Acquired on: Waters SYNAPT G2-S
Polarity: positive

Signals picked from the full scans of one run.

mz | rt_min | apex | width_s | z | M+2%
622.6862 | 0.72 | 8.3e3 | 44 | - | -
588.6066 | 0.72 | 7.3e3 | 14 | - | -
790.5043 | 0.74 | 1.1e4 | 12 | - | -
830.4715 | 0.74 | 1.1e4 | 8 | - | -
740.5990 | 0.74 | 8.7e3 | 29 | - | -
844.4286 | 0.76 | 1.0e4 | 15 | - | -
718.5722 | 0.76 | 9.4e3 | 26 | - | -
564.7278 | 0.76 | 7.5e3 | 61 | - | -
832.4782 | 0.78 | 1.5e4 | 9 | - | -
484.7406 | 0.78 | 7.4e3 | 48 | - | -
714.6399 | 0.79 | 7.9e3 | 23 | - | -
498.7154 | 0.79 | 6.2e3 | 48 | - | -
750.5070 | 0.83 | 8.0e3 | 22 | - | -
778.5199 | 0.83 | 7.9e3 | 17 | - | -
654.6207 | 0.83 | 6.6e3 | 7 | - | -
882.4353 | 0.83 | 6.4e3 | 7 | - | -
779.4290 | 0.85 | 1.1e4 | 14 | - | -
846.4515 | 0.85 | 1.1e4 | 13 | - | -
890.4432 | 0.85 | 8.2e3 | 13 | - | -
993.9051 | 0.85 | 6.5e3 | 18 | - | -
896.2124 | 0.86 | 7.5e3 | 5 | - | -
792.5767 | 0.88 | 8.8e3 | 18 | - | -
748.5072 | 0.88 | 8.2e3 | 20 | - | -
920.3986 | 0.88 | 7.3e3 | 6 | - | -
714.7225 | 0.88 | 6.0e3 | 7 | - | -
556.6732 | 0.88 | 5.9e3 | 41 | - | -
993.3017 | 0.90 | 5.4e3 | 9 | - | -
844.4375 | 0.91 | 6.6e3 | 18 | - | -
536.6598 | 0.91 | 5.2e3 | 17 | - | -
938.4612 | 0.91 | 5.1e3 | 9 | - | -
918.4871 | 0.93 | 9.5e3 | 25 | - | -
897.1436 | 0.95 | 7.2e3 | 30 | - | -
796.5421 | 0.95 | 6.0e3 | 10 | - | -
704.5234 | 0.95 | 6.0e3 | 9 | - | -
762.4825 | 0.98 | 6.2e3 | 8 | - | -
950.4104 | 1.00 | 9.1e3 | 17 | - | -
918.3997 | 1.00 | 7.6e3 | 16 | - | -
672.5880 | 1.00 | 7.1e3 | 19 | - | -
832.2672 | 1.02 | 7.6e3 | 20 | - | -
776.5253 | 1.02 | 6.4e3 | 8 | - | -
590.6035 | 1.02 | 6.3e3 | 35 | - | -
716.5855 | 1.02 | 5.6e3 | 10 | - | -
775.6387 | 1.03 | 5.6e3 | 12 | - | -
806.4705 | 1.03 | 5.2e3 | 5 | - | -
918.1260 | 1.05 | 7.5e3 | 9 | - | -
748.5133 | 1.05 | 6.8e3 | 33 | - | -
775.5672 | 1.05 | 6.8e3 | 17 | - | -
758.5601 | 1.05 | 6.8e3 | 6 | - | -
777.0561 | 1.05 | 6.5e3 | 12 | - | -
714.5571 | 1.07 | 8.1e3 | 6 | - | -
776.7851 | 1.07 | 5.1e3 | 22 | - | -
918.2149 | 1.09 | 7.2e3 | 11 | - | -
778.3867 | 1.09 | 6.9e3 | 8 | - | -
614.6316 | 1.09 | 5.0e3 | 26 | - | -
723.7971 | 1.10 | 8.1e3 | 33 | - | -
760.5900 | 1.10 | 7.9e3 | 18 | - | -
654.6245 | 1.10 | 5.4e3 | 20 | - | -
682.6439 | 1.14 | 6.8e3 | 19 | - | -
920.4827 | 1.14 | 5.3e3 | 8 | - | -
84.0447 | 1.14 | 4.4e3 | 12 | - | -
897.2183 | 1.14 | 4.3e3 | 8 | - | -
791.9083 | 1.16 | 5.7e3 | 9 | - | -
794.5435 | 1.16 | 4.4e3 | 7 | - | -
679.3513 | 1.16 | 4.1e3 | 9 | - | -
159.0279 | 1.17 | 4.1e3 | 50 | - | -
460.7144 | 1.17 | 3.9e3 | 10 | - | -
374.7360 | 1.17 | 3.9e3 | 12 | - | -
778.4473 | 1.19 | 7.1e3 | 12 | - | -
476.7020 | 1.19 | 5.1e3 | 15 | - | -
740.6077 | 1.19 | 5.0e3 | 10 | - | -
897.4510 | 1.19 | 4.8e3 | 14 | - | -
950.4886 | 1.19 | 4.7e3 | 13 | - | -
806.4650 | 1.21 | 6.5e3 | 5 | - | -
842.4480 | 1.21 | 5.5e3 | 20 | - | -
678.6225 | 1.21 | 5.5e3 | 9 | - | -
566.7259 | 1.21 | 4.8e3 | 13 | - | -
760.5808 | 1.22 | 8.7e3 | 37 | - | -
778.4356 | 1.22 | 5.9e3 | 11 | - | -
946.4065 | 1.22 | 5.6e3 | 5 | - | -
834.9163 | 1.22 | 4.7e3 | 33 | - | -
534.6854 | 1.22 | 4.7e3 | 40 | - | -
832.4156 | 1.24 | 6.4e3 | 48 | - | -
704.5207 | 1.24 | 5.4e3 | 23 | - | -
815.5123 | 1.24 | 4.3e3 | 13 | - | -
796.5164 | 1.26 | 5.6e3 | 18 | - | -
678.9224 | 1.26 | 4.0e3 | 6 | - | -
566.6191 | 1.26 | 3.9e3 | 22 | - | -
660.6110 | 1.29 | 5.8e3 | 8 | - | -
714.5531 | 1.29 | 5.2e3 | 11 | - | -
898.4572 | 1.29 | 4.1e3 | 9 | - | -
376.7506 | 1.29 | 3.9e3 | 21 | - | -
652.5925 | 1.31 | 5.1e3 | 10 | - | -
616.6702 | 1.31 | 4.1e3 | 27 | - | -
590.6478 | 1.31 | 4.1e3 | 9 | - | -
918.3994 | 1.33 | 6.2e3 | 39 | - | -
832.2634 | 1.33 | 5.3e3 | 9 | - | -
800.5548 | 1.33 | 4.9e3 | 13 | - | -
264.8523 | 1.33 | 4.3e3 | 19 | - | -
418.7443 | 1.33 | 4.3e3 | 16 | - | -
714.6424 | 1.33 | 4.2e3 | 9 | - | -
558.6692 | 1.33 | 3.7e3 | 11 | - | -
835.2254 | 1.33 | 3.7e3 | 10 | - | -
856.5151 | 1.34 | 4.8e3 | 9 | - | -
886.4312 | 1.34 | 4.7e3 | 23 | - | -
734.5848 | 1.34 | 4.5e3 | 10 | - | -
723.8624 | 1.34 | 4.3e3 | 12 | - | -
672.5872 | 1.34 | 4.0e3 | 7 | - | -
848.4645 | 1.36 | 5.1e3 | 22 | - | -
558.7122 | 1.36 | 5.1e3 | 52 | - | -
952.4040 | 1.36 | 4.8e3 | 29 | - | -
794.5430 | 1.38 | 6.5e3 | 8 | - | -
776.8532 | 1.38 | 5.2e3 | 14 | - | -
725.5560 | 1.38 | 4.6e3 | 16 | - | -
688.5467 | 1.40 | 5.9e3 | 7 | - | -
798.5299 | 1.40 | 5.5e3 | 13 | - | -
792.4104 | 1.40 | 4.7e3 | 9 | - | -
772.5166 | 1.41 | 7.0e3 | 8 | - | -
723.6613 | 1.41 | 4.2e3 | 17 | - | -
428.7001 | 1.41 | 3.7e3 | 22 | - | -
260.8454 | 1.41 | 3.5e3 | 8 | - | -
84.0447 | 1.41 | 3.4e3 | 12 | - | -
775.5646 | 1.45 | 5.3e3 | 7 | - | -
828.9260 | 1.45 | 4.4e3 | 12 | - | -
846.4420 | 1.45 | 3.7e3 | 8 | - | -
798.5583 | 1.47 | 6.4e3 | 8 | - | -
621.6935 | 1.47 | 4.0e3 | 16 | - | -
728.5492 | 1.47 | 3.6e3 | 7 | - | -
218.9197 | 1.47 | 3.3e3 | 15 | - | -
776.9192 | 1.48 | 6.0e3 | 25 | - | -
783.5694 | 1.48 | 4.9e3 | 6 | - | -
714.7248 | 1.50 | 4.1e3 | 14 | - | -
766.4799 | 1.52 | 5.1e3 | 9 | - | -
652.5939 | 1.52 | 3.9e3 | 20 | - | -
791.9082 | 1.52 | 3.8e3 | 18 | - | -
772.5354 | 1.53 | 5.2e3 | 7 | - | -
679.0650 | 1.53 | 4.9e3 | 16 | - | -
775.4217 | 1.55 | 6.1e3 | 17 | - | -
779.6111 | 1.57 | 5.2e3 | 20 | - | -
896.2904 | 1.57 | 5.1e3 | 10 | - | -
416.7270 | 1.57 | 4.3e3 | 8 | - | -
854.4749 | 1.57 | 4.2e3 | 9 | - | -
682.6418 | 1.57 | 4.1e3 | 22 | - | -
796.5164 | 1.57 | 4.0e3 | 11 | - | -
328.8516 | 1.60 | 3.5e3 | 19 | - | -
650.6038 | 1.60 | 3.4e3 | 10 | - | -
918.2172 | 1.62 | 5.6e3 | 22 | - | -
775.3544 | 1.62 | 4.3e3 | 7 | - | -
264.8523 | 1.62 | 3.7e3 | 11 | - | -
226.9515 | 1.62 | 3.1e3 | 21 | - | -
775.6378 | 1.64 | 3.9e3 | 8 | - | -
897.2997 | 1.64 | 3.8e3 | 12 | - | -
390.7476 | 1.64 | 3.3e3 | 8 | - | -
414.2684 | 1.64 | 3.1e3 | 11 | - | -
280.8927 | 1.65 | 4.3e3 | 7 | - | -
714.6406 | 1.65 | 3.7e3 | 12 | - | -
918.3069 | 1.67 | 6.2e3 | 34 | - | -
451.0247 | 1.67 | 3.3e3 | 10 | - | -
448.8112 | 1.67 | 3.1e3 | 15 | - | -
217.1045 | 1.67 | 3.1e3 | 8 | - | -
705.2195 | 1.69 | 4.4e3 | 13 | - | -
562.7529 | 1.69 | 3.7e3 | 27 | - | -
676.6275 | 1.69 | 3.6e3 | 9 | - | -
376.7501 | 1.69 | 3.3e3 | 10 | - | -
420.7438 | 1.69 | 3.3e3 | 8 | - | -
710.6498 | 1.71 | 5.5e3 | 21 | - | -
896.3661 | 1.71 | 4.9e3 | 13 | - | -
832.2006 | 1.71 | 4.3e3 | 10 | - | -
808.5775 | 1.71 | 4.3e3 | 9 | - | -
622.6853 | 1.71 | 4.1e3 | 16 | - | -
761.5857 | 1.71 | 4.0e3 | 7 | - | -
783.5661 | 1.71 | 4.0e3 | 11 | - | -
312.8569 | 1.71 | 3.1e3 | 9 | - | -
498.7130 | 1.72 | 3.3e3 | 9 | - | -
301.1411 | 1.76 | 3.3e3 | 7 | - | -
152.0565 | 1.76 | 2.9e3 | 6 | - | -
416.7281 | 1.79 | 3.6e3 | 10 | - | -
590.6460 | 1.79 | 3.3e3 | 17 | - | -
718.5689 | 1.81 | 4.0e3 | 15 | - | -
478.7705 | 1.84 | 2.9e3 | 9 | - | -
723.7972 | 1.86 | 5.0e3 | 20 | - | -
546.7862 | 1.86 | 3.3e3 | 15 | - | -
451.0243 | 1.88 | 2.8e3 | 6 | - | -
857.3763 | 1.91 | 4.5e3 | 7 | - | -
584.7348 | 1.91 | 3.0e3 | 5 | - | -
239.1617 | 1.93 | 3.2e3 | 10 | - | -
